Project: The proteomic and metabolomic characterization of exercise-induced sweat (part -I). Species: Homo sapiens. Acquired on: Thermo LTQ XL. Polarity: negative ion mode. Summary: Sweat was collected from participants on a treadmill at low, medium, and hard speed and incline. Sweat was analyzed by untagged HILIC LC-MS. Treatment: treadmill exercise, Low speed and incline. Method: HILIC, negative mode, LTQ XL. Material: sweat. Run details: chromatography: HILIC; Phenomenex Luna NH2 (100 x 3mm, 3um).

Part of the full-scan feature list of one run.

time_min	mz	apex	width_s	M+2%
5.94	186.814	2.8e4	4	-
5.94	257.070	4.3e4	3	-
5.96	129.057	2.2e4	1	-
6.05	123.062	3.4e4	4	-
6.05	108.043	3.0e4	5	-
6.07	186.800	3.5e4	2	-
6.09	180.974	2.3e4	1	-
6.11	129.056	2.7e4	7	-
6.12	121.031	2.7e4	2	-
6.14	186.799	2.8e4	3	-
6.15	135.030	3.3e4	7	-
6.18	186.795	3.1e4	2	-
6.21	123.062	3.8e4	1	-
6.24	186.803	3.3e4	4	-
6.25	129.056	3.1e4	6	-
6.29	166.015	3.4e4	2	-
6.29	186.791	3.0e4	3	-
6.31	186.812	3.0e4	1	-
6.33	174.089	6.3e5	2	-
6.33	121.030	2.5e4	3	-
6.33	131.083	6.2e4	2	-
6.33	220.094	4.0e4	1	-
6.41	129.056	2.4e4	1	-
6.42	121.029	3.2e4	2	-
6.43	135.031	4.0e4	17	-
6.45	100.961	2.7e4	1	-
6.46	151.057	7.2e4	3	-
6.46	146.046	4.3e5	2	-
6.47	152.060	1.7e6	2	-
6.47	134.050	1.1e5	2	-
6.47	191.020	4.7e4	2	-
6.47	128.036	4.1e4	3	-
6.47	220.049	2.5e4	1	-
6.48	186.796	3.0e4	3	-
6.51	121.030	3.4e4	6	-
6.53	129.056	2.4e4	2	-
6.56	162.071	2.7e4	2	-
6.57	154.063	3.2e5	4	-
6.57	135.030	3.3e4	3	-
6.57	163.074	5.3e5	5	-
